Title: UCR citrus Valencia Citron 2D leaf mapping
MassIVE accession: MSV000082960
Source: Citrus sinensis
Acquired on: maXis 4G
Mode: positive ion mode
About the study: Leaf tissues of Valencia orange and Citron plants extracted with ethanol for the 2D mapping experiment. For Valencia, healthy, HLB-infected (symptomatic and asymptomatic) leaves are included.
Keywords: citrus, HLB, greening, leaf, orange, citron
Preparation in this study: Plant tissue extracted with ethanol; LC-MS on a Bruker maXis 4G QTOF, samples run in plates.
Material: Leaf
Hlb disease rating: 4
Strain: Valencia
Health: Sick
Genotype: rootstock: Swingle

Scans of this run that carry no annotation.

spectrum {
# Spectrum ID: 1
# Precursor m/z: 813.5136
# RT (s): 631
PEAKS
(105.0679,17)
(126.0797,17)
(241.2176,18)
(259.2095,35)
(260.2075,32)
(335.2557,32)
(336.2598,17)
(519.2955,92)
(520.2999,23)
(535.2855,86)
(573.3561,17)
(612.4732,58)
(613.4781,24)
(813.5156,1000)
}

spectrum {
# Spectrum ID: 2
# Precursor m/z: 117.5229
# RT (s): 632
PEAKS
(76.9340,1000)
(94.0355,546)
(94.9454,568)
}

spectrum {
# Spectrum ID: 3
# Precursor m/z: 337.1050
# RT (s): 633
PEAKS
(101.9501,719)
(107.9719,656)
(115.9622,719)
(121.1016,938)
(163.0803,1000)
(178.9885,438)
(204.8943,500)
(213.8801,969)
(256.1163,594)
(278.8826,562)
(287.1029,938)
(310.8450,625)
}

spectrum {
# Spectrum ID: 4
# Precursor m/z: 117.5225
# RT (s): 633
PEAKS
(76.9314,731)
(92.9484,1000)
(105.0084,423)
(110.0063,1000)
}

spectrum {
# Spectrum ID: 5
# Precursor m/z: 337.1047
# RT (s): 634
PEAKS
(190.8607,51)
(191.2379,43)
(216.9686,51)
(218.1045,62)
(227.1421,51)
(260.8894,51)
(273.8854,74)
(278.9210,48)
(308.8736,54)
(316.9261,80)
(320.9055,62)
(335.2506,153)
(337.1043,1000)
}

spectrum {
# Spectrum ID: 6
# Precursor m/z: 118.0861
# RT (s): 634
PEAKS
(76.9337,110)
(94.9422,63)
(107.0241,68)
(115.9616,58)
(118.0847,1000)
}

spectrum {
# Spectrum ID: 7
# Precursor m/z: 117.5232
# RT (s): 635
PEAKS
(75.9371,583)
(77.0028,542)
(92.9487,667)
(94.9430,1000)
}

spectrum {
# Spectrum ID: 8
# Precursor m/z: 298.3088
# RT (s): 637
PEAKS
(256.2644,1000)
(257.2665,190)
(298.3080,197)
}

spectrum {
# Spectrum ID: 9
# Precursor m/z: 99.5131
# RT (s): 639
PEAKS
(76.9353,136)
(87.9901,313)
(88.0043,619)
(92.9463,178)
(97.0097,1000)
}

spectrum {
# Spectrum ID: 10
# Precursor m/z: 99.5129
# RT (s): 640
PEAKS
(88.0057,856)
(92.9486,127)
(97.0106,1000)
(98.0072,203)
}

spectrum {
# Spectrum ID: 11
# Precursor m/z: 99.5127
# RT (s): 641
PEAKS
(89.0034,213)
(96.0100,163)
(97.0100,1000)
(98.0083,397)
}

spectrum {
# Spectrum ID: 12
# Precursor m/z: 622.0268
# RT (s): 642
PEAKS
(229.0877,70)
(243.1721,75)
(274.9315,65)
(328.0335,70)
(331.9638,102)
(420.0729,78)
(421.7535,68)
(475.9901,80)
(493.7636,88)
(530.7635,70)
(540.0026,177)
(550.3292,75)
(619.3591,142)
(622.0283,1000)
}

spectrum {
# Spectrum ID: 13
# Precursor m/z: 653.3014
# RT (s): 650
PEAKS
(451.2040,80)
(465.2069,71)
(465.2302,77)
(475.2069,72)
(503.2438,85)
(521.2840,94)
(549.2930,118)
(566.2869,196)
(567.2967,84)
(594.2830,67)
(609.3066,67)
(635.2841,220)
(636.2919,76)
(653.3011,1000)
}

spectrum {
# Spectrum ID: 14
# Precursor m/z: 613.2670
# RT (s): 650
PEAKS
(95.0829,130)
(407.1890,123)
(415.4377,141)
(425.1998,171)
(437.2004,134)
(443.2547,123)
(451.2141,167)
(469.2638,119)
(526.2222,138)
(526.2617,353)
(527.2688,134)
(553.2568,282)
(573.2119,126)
(613.2711,1000)
}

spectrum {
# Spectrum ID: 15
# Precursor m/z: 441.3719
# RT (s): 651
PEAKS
(105.0332,52)
(123.1149,53)
(159.1205,48)
(161.0672,52)
(184.2061,47)
(189.1596,52)
(202.1133,48)
(273.2132,52)
(287.2328,63)
(299.2557,63)
(336.9311,53)
(378.9950,52)
(408.4095,55)
(441.3701,1000)
}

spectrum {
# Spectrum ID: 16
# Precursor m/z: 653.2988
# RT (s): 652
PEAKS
(422.2436,109)
(450.2733,60)
(451.2087,61)
(465.2275,101)
(466.2376,120)
(503.2385,165)
(549.2896,139)
(550.2842,83)
(566.2955,143)
(567.2866,79)
(593.2735,106)
(635.2917,227)
(636.2850,75)
(653.2939,1000)
}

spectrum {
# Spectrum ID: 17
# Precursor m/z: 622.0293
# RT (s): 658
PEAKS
(126.0671,111)
(136.1180,94)
(175.1140,117)
(184.0347,87)
(186.0287,124)
(220.9063,87)
(245.0758,97)
(273.1864,94)
(386.7357,91)
(411.9806,91)
(452.7279,97)
(540.0099,185)
(583.6174,101)
(622.0303,1000)
}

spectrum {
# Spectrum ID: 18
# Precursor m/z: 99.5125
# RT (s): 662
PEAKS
(88.0069,528)
(97.0109,906)
(98.0071,1000)
}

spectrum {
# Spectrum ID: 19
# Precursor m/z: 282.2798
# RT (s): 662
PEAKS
(80.9520,135)
(88.0772,185)
(97.1027,205)
(109.1030,130)
(170.1540,150)
(189.8757,130)
(198.9116,125)
(215.8987,135)
(231.1508,165)
(240.2620,255)
(261.9023,140)
(278.9191,135)
(279.9128,200)
(282.2828,1000)
}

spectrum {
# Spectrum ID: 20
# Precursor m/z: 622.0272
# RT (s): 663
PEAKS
(181.0905,102)
(206.9668,102)
(329.9617,102)
(388.6763,92)
(393.9731,166)
(413.9699,92)
(527.3851,119)
(539.9957,119)
(562.5336,92)
(574.6642,95)
(589.5452,95)
(618.4555,95)
(618.7681,95)
(622.0240,1000)
}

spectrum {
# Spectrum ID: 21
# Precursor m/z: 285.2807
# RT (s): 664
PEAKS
(83.0872,74)
(116.9721,97)
(131.1043,71)
(167.1813,77)
(175.0387,66)
(228.8930,151)
(233.8578,66)
(233.9061,89)
(254.9099,77)
(261.8971,89)
(263.8971,194)
(264.8954,74)
(279.9142,69)
(285.2822,1000)
}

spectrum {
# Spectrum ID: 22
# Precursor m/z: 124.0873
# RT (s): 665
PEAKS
(83.0581,24)
(84.0401,20)
(112.9559,28)
(115.9674,11)
(116.9726,15)
(124.0856,1000)
}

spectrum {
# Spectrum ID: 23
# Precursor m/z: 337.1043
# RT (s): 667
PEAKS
(139.1454,84)
(143.0041,39)
(143.0865,81)
(226.1258,58)
(239.2366,101)
(242.0855,140)
(297.2067,94)
(298.3125,597)
(299.3046,55)
(299.3253,68)
(308.8969,68)
(318.0463,97)
(335.2223,62)
(337.1035,1000)
}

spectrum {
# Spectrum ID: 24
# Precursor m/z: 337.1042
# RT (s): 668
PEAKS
(82.9471,88)
(85.0695,103)
(192.8737,58)
(226.2505,64)
(237.0167,85)
(256.2583,52)
(261.0254,97)
(298.3070,536)
(299.2896,100)
(299.3191,118)
(313.9818,79)
(321.3187,70)
(335.2309,82)
(337.1063,1000)
}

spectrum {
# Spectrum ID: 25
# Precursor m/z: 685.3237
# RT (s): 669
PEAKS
(451.2260,112)
(509.2579,221)
(525.2857,262)
(537.2574,88)
(551.2685,259)
(552.2955,123)
(611.2899,206)
(612.2928,279)
(613.2955,94)
(639.2846,752)
(640.2819,268)
(641.3322,403)
(642.3454,127)
(685.3181,1000)
}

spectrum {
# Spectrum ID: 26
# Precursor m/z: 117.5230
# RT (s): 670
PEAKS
(92.9467,1000)
}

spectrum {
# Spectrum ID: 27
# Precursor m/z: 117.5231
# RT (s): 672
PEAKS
(92.9502,1000)
(94.9431,586)
}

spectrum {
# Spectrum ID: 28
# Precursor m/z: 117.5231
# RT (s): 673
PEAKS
(76.9312,694)
(107.0118,1000)
(115.9597,583)
}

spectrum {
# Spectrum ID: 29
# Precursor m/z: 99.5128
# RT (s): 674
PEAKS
(88.0029,1000)
(96.9509,513)
(97.0149,769)
}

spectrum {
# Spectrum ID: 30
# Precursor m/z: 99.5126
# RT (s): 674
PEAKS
(88.0042,944)
(97.0085,1000)
(98.0084,1000)
}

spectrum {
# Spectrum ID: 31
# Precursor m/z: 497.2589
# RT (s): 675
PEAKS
(85.0266,183)
(97.0287,258)
(167.9997,201)
(189.0042,240)
(203.0313,214)
(243.0553,258)
(279.0949,258)
(332.1512,524)
(335.1497,646)
(335.2530,367)
(410.2032,192)
(494.5654,1000)
(495.7561,301)
(497.2578,489)
}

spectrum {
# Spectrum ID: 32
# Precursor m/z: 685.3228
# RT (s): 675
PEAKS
(479.2451,76)
(509.2614,93)
(525.2969,171)
(551.2668,134)
(552.2781,75)
(595.2910,73)
(611.2861,305)
(612.2963,163)
(639.2338,77)
(639.2846,330)
(640.2855,189)
(641.3366,259)
(642.3347,138)
(685.3180,1000)
}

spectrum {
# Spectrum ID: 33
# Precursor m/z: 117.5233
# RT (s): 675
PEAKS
(112.9537,1000)
(115.9676,655)
}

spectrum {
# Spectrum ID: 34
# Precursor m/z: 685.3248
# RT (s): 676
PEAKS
(406.2144,143)
(451.2419,149)
(511.2782,117)
(525.2766,189)
(551.2634,201)
(609.3220,120)
(611.2843,172)
(612.2922,295)
(614.2986,138)
(639.2791,295)
(640.2787,192)
(641.3330,347)
(642.3326,229)
(685.3212,1000)
}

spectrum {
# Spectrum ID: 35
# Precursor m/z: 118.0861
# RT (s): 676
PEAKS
(75.0583,54)
(76.9331,236)
(94.9428,216)
(112.9512,57)
(118.0840,1000)
}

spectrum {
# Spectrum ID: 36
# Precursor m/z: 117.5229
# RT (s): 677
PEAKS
(74.9394,1000)
(76.9339,956)
}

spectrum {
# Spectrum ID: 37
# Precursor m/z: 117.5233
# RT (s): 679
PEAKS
(76.9246,1000)
}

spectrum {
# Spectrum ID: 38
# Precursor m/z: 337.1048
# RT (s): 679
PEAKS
(139.1115,64)
(160.9837,74)
(165.1664,69)
(192.1867,69)
(193.1985,82)
(207.1363,96)
(223.0909,72)
(234.9789,88)
(273.8469,64)
(281.2769,82)
(305.1579,64)
(321.3126,162)
(322.3087,90)
(337.1092,1000)
}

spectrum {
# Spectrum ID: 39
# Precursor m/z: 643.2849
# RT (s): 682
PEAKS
(99.0840,744)
(153.1328,667)
(161.1321,667)
(162.9072,820)
(173.0208,692)
(469.7424,795)
(478.7578,692)
(496.0116,667)
(515.2481,769)
(556.1620,641)
(602.6161,744)
(628.4551,1000)
(637.8972,744)
(640.9135,795)
}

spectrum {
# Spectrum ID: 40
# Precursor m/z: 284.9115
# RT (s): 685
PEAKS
(83.0779,216)
(95.0880,204)
(97.1022,290)
(116.9737,296)
(165.1676,284)
(212.8822,235)
(230.8645,266)
(233.9139,278)
(243.8923,235)
(251.9114,241)
(261.8980,1000)
(263.8876,259)
(279.9054,315)
(281.1886,210)
}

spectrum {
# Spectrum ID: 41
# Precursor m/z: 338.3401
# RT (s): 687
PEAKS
(97.0692,146)
(112.0818,128)
(125.0954,177)
(128.8580,120)
(137.1342,133)
(157.1201,120)
(205.1968,120)
(212.2006,106)
(219.1713,97)
(269.2520,97)
(272.8493,120)
(303.3046,173)
(321.3166,226)
(338.3434,1000)
}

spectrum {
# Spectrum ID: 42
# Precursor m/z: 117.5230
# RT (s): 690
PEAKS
(84.0090,929)
(93.0395,607)
(94.9102,893)
(95.0707,393)
(112.9540,1000)
}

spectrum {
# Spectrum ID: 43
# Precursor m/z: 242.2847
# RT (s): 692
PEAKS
(116.9501,488)
(136.0865,439)
(161.9672,634)
(171.0247,561)
(175.0317,1000)
(176.1282,561)
(178.9562,464)
(180.9746,512)
(183.1466,390)
(183.1719,902)
(184.2251,585)
(210.8866,805)
}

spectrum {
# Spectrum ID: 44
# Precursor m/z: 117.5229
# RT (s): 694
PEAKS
(74.9366,366)
(115.9620,1000)
}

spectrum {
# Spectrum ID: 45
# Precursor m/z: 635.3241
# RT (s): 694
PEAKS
(433.1983,33)
(433.2406,31)
(434.2521,30)
(446.2152,34)
(447.2182,79)
(459.2250,40)
(460.2256,95)
(461.2318,104)
(462.2416,45)
(507.2703,26)
(561.2874,182)
(562.2867,35)
(563.3109,40)
(635.3251,1000)
}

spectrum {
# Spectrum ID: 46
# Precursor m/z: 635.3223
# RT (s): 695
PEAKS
(433.2377,33)
(447.2140,62)
(448.2203,25)
(460.2272,53)
(461.2285,50)
(462.2432,29)
(473.2378,25)
(533.2566,62)
(534.2669,24)
(561.2878,146)
(562.2874,69)
(563.2991,57)
(564.2991,34)
(635.3239,1000)
}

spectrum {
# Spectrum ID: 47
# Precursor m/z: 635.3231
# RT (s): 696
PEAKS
(433.2378,18)
(446.2120,16)
(447.2165,30)
(448.2216,13)
(460.2255,29)
(461.2297,50)
(519.2374,14)
(533.2574,24)
(535.2734,12)
(561.2876,141)
(562.2874,43)
(563.3018,47)
(564.3072,17)
(635.3231,1000)
}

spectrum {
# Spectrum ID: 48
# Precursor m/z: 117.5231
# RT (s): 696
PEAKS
(76.9347,1000)
(78.0130,372)
(93.9442,535)
(94.9432,698)
}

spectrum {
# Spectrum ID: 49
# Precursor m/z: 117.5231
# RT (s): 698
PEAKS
(94.9432,1000)
}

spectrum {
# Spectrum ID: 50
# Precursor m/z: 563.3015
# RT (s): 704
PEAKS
(90.9814,33)
(309.0486,26)
(346.7820,25)
(393.2498,26)
(418.2068,31)
(419.2323,37)
(433.2001,38)
(434.2410,64)
(435.2543,76)
(436.2671,45)
(447.2171,102)
(535.2769,38)
(536.2750,42)
(563.3024,1000)
}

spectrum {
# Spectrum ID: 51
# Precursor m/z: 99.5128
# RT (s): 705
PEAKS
(97.0101,1000)
(98.0096,173)
}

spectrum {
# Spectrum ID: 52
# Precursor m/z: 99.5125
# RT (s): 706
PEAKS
(88.0062,54)
(97.0095,1000)
(98.0063,70)
}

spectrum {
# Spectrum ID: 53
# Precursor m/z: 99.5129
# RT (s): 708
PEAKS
(76.9327,177)
(79.9955,298)
(87.8824,194)
(88.0024,161)
(88.0702,177)
(88.9951,194)
(97.0112,1000)
(98.0086,137)
}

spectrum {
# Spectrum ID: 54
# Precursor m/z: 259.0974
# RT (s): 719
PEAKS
(145.1057,60)
(148.0507,60)
(163.1288,44)
(189.0538,127)
(201.9927,64)
(203.1129,44)
(205.0502,136)
(213.0508,62)
(227.0750,105)
(229.0492,126)
(230.0549,46)
(230.8805,46)
(243.0683,59)
(259.0953,1000)
}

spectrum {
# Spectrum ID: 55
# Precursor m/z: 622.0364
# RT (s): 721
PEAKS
(173.0994,87)
(185.9513,77)
(221.2554,97)
(245.9373,90)
(269.9386,97)
(274.9271,93)
(287.9514,137)
(361.0228,137)
(395.9735,90)
(441.3412,93)
(459.9933,97)
(583.6054,87)
(619.4924,80)
(622.0294,1000)
}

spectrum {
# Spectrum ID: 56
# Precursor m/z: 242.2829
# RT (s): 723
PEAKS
(74.9364,842)
(86.0591,632)
(157.9805,1000)
(159.0360,500)
(189.0592,500)
(198.2223,421)
(201.1234,1000)
(210.8855,421)
(228.0875,474)
(233.8959,342)
}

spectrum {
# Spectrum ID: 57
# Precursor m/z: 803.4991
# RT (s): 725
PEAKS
(335.2578,83)
(497.3155,132)
(520.2995,97)
(521.2966,87)
(799.5244,1000)
(800.5261,380)
(801.5259,64)
(803.4989,337)
}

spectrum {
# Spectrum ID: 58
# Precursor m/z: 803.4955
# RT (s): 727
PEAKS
(167.1099,41)
(184.0743,59)
(197.0659,43)
(300.7331,66)
(497.3076,139)
(498.3088,67)
(519.2908,63)
(520.2935,99)
(520.3281,47)
(521.3005,99)
(799.5236,1000)
(800.5216,449)
(801.5238,90)
(803.4958,135)
}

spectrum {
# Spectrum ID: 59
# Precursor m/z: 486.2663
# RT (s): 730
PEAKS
(145.0472,157)
(157.0175,171)
(225.0448,178)
(232.9996,134)
(310.0909,206)
(311.0943,162)
(314.2780,134)
(323.1082,150)
(332.1481,272)
(336.1516,145)
(337.1397,255)
(358.1442,1000)
(359.1479,260)
(486.2637,260)
}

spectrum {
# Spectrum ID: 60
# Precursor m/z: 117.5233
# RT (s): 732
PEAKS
(76.9323,792)
(108.9439,1000)
}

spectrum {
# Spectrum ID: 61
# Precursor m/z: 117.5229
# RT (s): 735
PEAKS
(93.0389,1000)
(94.9446,620)
(113.0108,759)
}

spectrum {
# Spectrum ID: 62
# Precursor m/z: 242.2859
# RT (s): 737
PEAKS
(112.0763,83)
(120.0417,117)
(139.9906,49)
(165.0737,94)
(173.1181,45)
(179.9721,60)
(189.0486,94)
(197.9965,79)
(198.1204,64)
(200.0725,49)
(228.8941,56)
(235.8847,41)
(242.2836,1000)
}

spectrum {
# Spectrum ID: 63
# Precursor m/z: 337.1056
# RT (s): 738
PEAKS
(85.0630,103)
(111.1195,113)
(123.0079,66)
(138.0532,76)
(156.9458,76)
(162.9127,60)
(164.8895,56)
(190.9018,76)
(240.0864,70)
(293.1193,60)
(299.1573,83)
(312.8785,76)
(319.2254,76)
(337.1028,1000)
}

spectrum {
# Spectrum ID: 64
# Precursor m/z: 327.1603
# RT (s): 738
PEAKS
(158.9625,205)
(184.8908,166)
(222.8642,229)
(233.9003,156)
(235.8977,190)
(238.8823,263)
(239.0709,337)
(240.8776,176)
(243.8826,322)
(261.8933,1000)
(263.8928,322)
(271.0926,571)
(279.9065,586)
(297.1181,283)
}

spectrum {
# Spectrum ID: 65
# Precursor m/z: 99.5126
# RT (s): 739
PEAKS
(83.9950,92)
(88.0045,292)
(96.9769,76)
(97.0111,1000)
(97.1304,44)
(98.0085,352)
}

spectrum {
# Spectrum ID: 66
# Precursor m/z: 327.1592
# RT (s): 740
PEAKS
(116.9724,125)
(215.8913,143)
(233.9028,220)
(239.0661,188)
(243.8875,283)
(251.9112,134)
(261.8948,461)
(262.8980,232)
(271.0993,369)
(279.9066,271)
(281.9026,363)
(284.9167,146)
(297.1117,170)
(327.1570,1000)
}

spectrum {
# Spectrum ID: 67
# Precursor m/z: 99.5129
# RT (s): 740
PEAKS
(82.9400,126)
(88.0049,692)
(97.0087,1000)
}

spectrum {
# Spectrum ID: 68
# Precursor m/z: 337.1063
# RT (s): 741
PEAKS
(109.9737,82)
(114.0578,67)
(186.8881,47)
(219.1374,76)
(243.0523,70)
(270.8959,67)
(305.2102,79)
(311.8430,73)
(315.8537,61)
(335.3092,111)
(337.1044,1000)
}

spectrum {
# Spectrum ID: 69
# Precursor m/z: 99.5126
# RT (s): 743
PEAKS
(86.5040,172)
(88.0036,185)
(97.0083,1000)
(98.0000,185)
(99.5120,755)
}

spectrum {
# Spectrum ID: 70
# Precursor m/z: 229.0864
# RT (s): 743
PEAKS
(118.9632,51)
(128.0591,62)
(131.0902,45)
(147.0415,55)
(148.0528,58)
(155.0885,62)
(163.9642,107)
(175.0394,168)
(185.0565,75)
(187.0721,62)
(202.1378,55)
(213.0540,147)
(214.0668,96)
(229.0845,1000)
}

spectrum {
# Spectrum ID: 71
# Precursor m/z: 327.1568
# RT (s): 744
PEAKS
(90.9766,192)
(192.8768,126)
(233.8992,154)
(234.9063,116)
(238.8770,176)
(261.8987,635)
(262.8916,170)
(263.8958,110)
(271.0956,167)
(279.9044,377)
(280.9148,138)
(284.9005,154)
(311.1375,145)
(327.1586,1000)
}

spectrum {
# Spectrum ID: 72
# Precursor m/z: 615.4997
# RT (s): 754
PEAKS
(95.0788,85)
(147.1179,77)
(187.1504,91)
(247.2021,75)
(261.2210,98)
(289.2243,65)
(315.2716,67)
(335.2706,67)
(337.2748,188)
(338.2864,68)
(541.4568,78)
(597.4934,200)
(612.3917,68)
(615.4945,1000)
}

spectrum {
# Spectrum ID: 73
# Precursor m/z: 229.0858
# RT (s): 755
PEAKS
(79.9923,47)
(82.9189,57)
(130.0791,47)
(131.0919,53)
(163.9754,55)
(175.0461,62)
(176.0431,59)
(184.8902,57)
(185.0638,47)
(186.0701,64)
(187.0453,89)
(211.0748,70)
(211.1721,59)
(229.0841,1000)
}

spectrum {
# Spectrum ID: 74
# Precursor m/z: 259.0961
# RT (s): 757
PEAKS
(117.0724,42)
(161.0612,34)
(202.0362,96)
(205.0508,165)
(217.0436,55)
(217.8878,38)
(218.0528,36)
(227.0628,66)
(228.0792,41)
(229.0502,132)
(234.9036,36)
(235.8972,38)
(243.0669,96)
(259.0952,1000)
}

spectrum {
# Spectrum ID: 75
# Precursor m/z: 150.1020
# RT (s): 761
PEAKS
(82.9449,163)
(108.0568,220)
(122.0776,78)
(133.0781,86)
(136.0857,90)
(142.9653,139)
(150.1034,1000)
}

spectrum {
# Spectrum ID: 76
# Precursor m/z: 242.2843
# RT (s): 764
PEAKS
(85.1008,113)
(90.9697,82)
(99.1173,53)
(116.9734,79)
(160.0742,68)
(163.0964,55)
(179.1636,74)
(183.0105,55)
(194.8849,66)
(201.1157,61)
(202.9905,74)
(207.8831,71)
(233.8955,55)
(242.2873,1000)
}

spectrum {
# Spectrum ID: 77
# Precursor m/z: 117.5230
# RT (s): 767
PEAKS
(75.0539,757)
(76.9369,837)
(92.9463,1000)
(93.9609,487)
(94.9462,622)
}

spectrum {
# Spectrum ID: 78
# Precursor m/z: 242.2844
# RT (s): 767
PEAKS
(157.0908,57)
(179.1606,100)
(181.0762,67)
(184.0606,64)
(200.0447,87)
(202.9028,40)
(203.1279,47)
(205.1972,60)
(226.1845,87)
(226.8962,94)
(236.8685,53)
(242.2825,1000)
}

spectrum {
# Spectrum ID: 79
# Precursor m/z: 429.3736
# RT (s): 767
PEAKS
(90.9794,198)
(101.0716,90)
(150.1041,86)
(165.0573,81)
(165.0912,448)
(166.0891,86)
(177.0918,198)
(178.0936,81)
(190.9779,83)
(203.1073,81)
(205.1214,145)
(258.9777,79)
(427.3181,114)
(429.3772,1000)
}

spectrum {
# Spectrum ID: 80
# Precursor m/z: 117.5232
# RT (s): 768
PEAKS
(116.9724,1000)
(117.0685,330)
(117.0970,143)
(117.9593,753)
}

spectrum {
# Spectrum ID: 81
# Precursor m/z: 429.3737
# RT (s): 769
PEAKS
(81.0428,59)
(90.9768,86)
(97.0984,62)
(133.0993,64)
(163.1087,79)
(165.0885,298)
(179.1007,77)
(187.1120,94)
(191.1043,79)
(219.1396,79)
(365.8213,59)
(408.3655,59)
(427.3055,121)
(429.3779,1000)
}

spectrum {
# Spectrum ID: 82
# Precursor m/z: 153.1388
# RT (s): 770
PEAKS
(106.9788,135)
(112.0901,83)
(115.9629,40)
(124.0871,142)
(133.9281,62)
(134.0604,50)
(153.1368,1000)
}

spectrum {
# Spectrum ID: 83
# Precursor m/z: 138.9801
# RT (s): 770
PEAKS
(82.0651,500)
(93.0665,389)
(97.0783,426)
(110.0959,463)
(111.0655,518)
(115.9643,296)
(116.9724,778)
(126.9633,444)
(138.9841,1000)
}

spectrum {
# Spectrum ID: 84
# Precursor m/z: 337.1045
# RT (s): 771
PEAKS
(131.0863,48)
(153.8659,29)
(176.0987,27)
(203.1716,55)
(291.8249,33)
(296.3286,38)
(335.2321,38)
(335.2753,55)
(337.1045,1000)
}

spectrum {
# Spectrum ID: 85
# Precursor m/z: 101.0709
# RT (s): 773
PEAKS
(98.0082,166)
(101.0710,1000)
}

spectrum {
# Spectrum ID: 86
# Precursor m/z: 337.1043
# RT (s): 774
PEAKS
(118.0120,61)
(151.0965,51)
(185.1289,41)
(190.9013,58)
(255.8918,53)
(258.8613,34)
(276.8135,27)
(279.0958,56)
(308.9612,29)
(321.3152,78)
(335.1759,32)
(335.2610,58)
(337.1039,1000)
}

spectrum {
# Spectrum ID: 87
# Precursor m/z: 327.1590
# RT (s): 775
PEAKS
(90.9764,266)
(213.0540,145)
(233.8958,161)
(238.8770,202)
(245.8831,218)
(256.8925,206)
(261.8935,541)
(263.8881,311)
(271.0980,339)
(279.9101,536)
(280.9087,198)
(284.9075,185)
(297.1151,262)
(327.1563,1000)
}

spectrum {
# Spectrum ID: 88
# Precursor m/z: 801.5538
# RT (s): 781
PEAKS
(206.1346,27)
(325.2663,25)
(335.2701,24)
(336.2630,48)
(338.2758,26)
(351.1420,26)
(405.8972,30)
(521.3126,53)
(523.3230,49)
(600.5028,30)
(601.5098,37)
(618.5269,24)
(798.9415,25)
(801.5510,1000)
}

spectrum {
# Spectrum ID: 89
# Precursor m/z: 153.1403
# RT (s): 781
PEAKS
(83.0592,34)
(113.1055,63)
(117.9515,61)
(124.0892,34)
(126.0693,42)
(135.0683,74)
(153.1387,1000)
}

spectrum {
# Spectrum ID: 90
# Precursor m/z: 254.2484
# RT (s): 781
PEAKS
(80.9461,108)
(97.1040,92)
(159.0581,72)
(166.1034,96)
(184.8927,120)
(188.0977,52)
(195.1796,76)
(202.8856,76)
(212.2422,56)
(213.1251,120)
(214.1179,92)
(254.2498,1000)
}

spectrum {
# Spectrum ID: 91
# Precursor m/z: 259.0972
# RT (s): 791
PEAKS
(90.9773,285)
(107.9645,62)
(189.0504,52)
(201.0604,89)
(217.0482,163)
(217.0880,60)
(229.0509,171)
(243.0639,146)
(244.0754,52)
(245.0729,58)
(250.0012,60)
(251.9011,68)
(257.0708,58)
(259.0991,1000)
}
